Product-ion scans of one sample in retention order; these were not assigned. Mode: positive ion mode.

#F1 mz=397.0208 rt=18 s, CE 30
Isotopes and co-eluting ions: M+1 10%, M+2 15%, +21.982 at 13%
114.8933 3
299.0435 100
315.0173 36

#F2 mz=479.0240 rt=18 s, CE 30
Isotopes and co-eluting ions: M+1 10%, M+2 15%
112.8959 4
114.8933 6
150.9764 2
299.0435 100
315.0173 64

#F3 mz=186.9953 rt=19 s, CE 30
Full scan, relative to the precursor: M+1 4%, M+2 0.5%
104.9926 100

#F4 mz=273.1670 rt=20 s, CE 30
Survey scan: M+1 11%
112.8955 1
114.8935 10
116.8909 2
126.0557 1
191.0400 6
191.0760 4
196.8780 3
212.8522 2
273.1669 100

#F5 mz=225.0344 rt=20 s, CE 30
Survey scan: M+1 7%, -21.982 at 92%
62.9824 4
104.9926 100
116.9924 18
119.0194 7
135.0029 6
142.0350 14
160.0454 5
161.0655 6
164.9299 26
179.0760 4

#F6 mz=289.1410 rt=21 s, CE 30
92.1046 30
112.8961 14
120.9662 58
162.9765 100
164.8216 9
190.9710 55
207.0143 12
208.9821 90
224.7445 10
289.1414 71

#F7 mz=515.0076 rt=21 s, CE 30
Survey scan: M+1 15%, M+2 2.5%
92.1028 4
104.9926 77
112.8960 34
136.9401 4
180.9039 4
186.9951 100
196.8781 4
268.9978 48
277.0622 9
299.0429 12

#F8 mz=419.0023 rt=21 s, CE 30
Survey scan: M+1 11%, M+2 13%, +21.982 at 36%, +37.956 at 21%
92.1022 4
104.9923 4
112.8963 18
114.8935 15
202.8854 5
212.8511 4
276.8170 4
283.0689 11
299.0435 100
355.0089 5

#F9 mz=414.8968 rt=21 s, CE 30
92.1004 9
112.8957 12
136.9401 100
218.8601 7
218.9426 7
234.8333 12
299.0437 65
315.0176 14
317.0157 23
358.9060 7

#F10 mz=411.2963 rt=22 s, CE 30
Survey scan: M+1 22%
92.1010 2
104.9927 3
241.1537 3
352.2226 100
352.2677 3

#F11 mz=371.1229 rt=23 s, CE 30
73.0476 8
78.9566 6
91.0578 12
147.9080 6
164.9293 8
180.0377 6
180.9036 38
250.9086 7
285.0089 8
371.1228 100

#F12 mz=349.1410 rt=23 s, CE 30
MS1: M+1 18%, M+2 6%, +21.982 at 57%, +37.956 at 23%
92.1027 76
113.1067 44
137.0461 88
158.9214 45
163.8590 40
199.8044 42
244.0422 40
250.9092 87
269.7752 47
349.1398 100

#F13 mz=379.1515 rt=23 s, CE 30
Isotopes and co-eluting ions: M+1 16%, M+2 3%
62.0048 25
92.1029 100
104.0178 28
116.9013 28
288.8719 32
301.8985 32
306.1266 32

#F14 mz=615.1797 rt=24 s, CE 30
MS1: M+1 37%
92.1035 1
497.1531 2
556.1658 16
597.1678 1
615.1792 100

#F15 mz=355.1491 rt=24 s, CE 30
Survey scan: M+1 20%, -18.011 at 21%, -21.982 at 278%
62.9825 38
137.8412 16
155.8981 16
164.9300 54
191.0402 16
245.1967 16
261.0227 39
355.1484 100

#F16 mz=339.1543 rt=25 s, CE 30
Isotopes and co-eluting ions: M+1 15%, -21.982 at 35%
58.9306 3
62.9826 100
85.9303 3
92.1027 5
282.0840 4
320.8049 3
339.1542 95

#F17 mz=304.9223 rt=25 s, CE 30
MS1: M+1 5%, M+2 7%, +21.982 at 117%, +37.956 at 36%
59.9806 43
92.0999 99
92.1059 100
112.8957 53
206.1889 46

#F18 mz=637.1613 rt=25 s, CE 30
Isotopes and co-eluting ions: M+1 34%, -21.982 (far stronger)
92.1003 64
92.1061 49
179.0876 29
186.2033 28
296.9739 26
378.7509 26
407.7936 30
502.0816 28
619.1456 31
637.1613 100

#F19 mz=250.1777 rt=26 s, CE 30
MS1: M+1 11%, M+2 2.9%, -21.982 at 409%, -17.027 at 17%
52.0585 14
85.0652 20
92.1013 19
250.1766 100

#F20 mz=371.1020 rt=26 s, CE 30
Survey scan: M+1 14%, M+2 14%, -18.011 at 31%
60.0873 9
60.9583 7
91.0578 19
92.1038 14
94.9301 100
122.1438 7
180.9040 16
285.0094 14
320.0657 7
371.1027 21

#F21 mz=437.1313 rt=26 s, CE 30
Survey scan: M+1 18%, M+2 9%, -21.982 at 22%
62.9824 10
78.9562 41
80.0311 9
142.9480 27
339.1521 12
355.1259 100

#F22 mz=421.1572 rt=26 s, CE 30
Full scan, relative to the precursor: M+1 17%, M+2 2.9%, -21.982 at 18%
62.9826 100
92.1034 24
106.8826 9
144.9845 15
232.9989 10
339.1540 87
407.0200 11

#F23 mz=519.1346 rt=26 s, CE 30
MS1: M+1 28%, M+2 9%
69.9865 38
81.0290 46
92.1017 47
129.9169 44
155.9904 45
339.1546 68
355.1285 100
385.7341 62

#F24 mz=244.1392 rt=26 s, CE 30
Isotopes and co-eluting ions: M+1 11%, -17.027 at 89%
56.0157 5
101.0087 28
119.0191 100
124.0244 16
137.0296 41
142.0350 67
160.0456 18
161.0659 97
179.0764 57
203.0527 25

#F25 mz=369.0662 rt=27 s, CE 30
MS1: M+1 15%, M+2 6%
53.9880 20
92.1048 38
103.8912 20
120.9664 100
205.0598 34
287.1238 31
338.6748 26

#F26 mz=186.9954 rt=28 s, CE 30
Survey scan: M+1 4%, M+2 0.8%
98.9845 3
104.9926 100
140.9947 3

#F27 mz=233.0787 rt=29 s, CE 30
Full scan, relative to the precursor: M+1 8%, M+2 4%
53.0519 13
92.1017 21
113.0839 19
129.0863 11
130.0862 100
132.0065 27
136.9021 13
173.0332 19
230.2072 14
233.0780 24

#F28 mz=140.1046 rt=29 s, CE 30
56.9657 12
74.0971 87
98.9758 100
98.9844 51
111.0659 15
112.0755 21
116.9723 44
116.9860 51
134.9963 20
140.1050 50

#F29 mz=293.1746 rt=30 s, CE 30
64.0953 8
99.1115 9
112.8958 44
128.9534 24
135.9892 8
209.1166 13
220.0335 8
237.1114 31
254.3014 10
293.1736 100

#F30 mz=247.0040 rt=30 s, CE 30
82.9456 24
92.1033 19
98.0908 11
98.9847 13
104.9927 100
140.9951 13
159.0914 19
164.9302 31
188.0710 30
201.1031 12

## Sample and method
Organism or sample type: Homo sapiens
Mass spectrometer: Thermo Q Exactive Orbitrap
This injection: extract: MeOH:MeCN:H2O (5:3:2); material: cultured CD34+-derived reticulocytes; method: lipidomics, positive mode
Dataset: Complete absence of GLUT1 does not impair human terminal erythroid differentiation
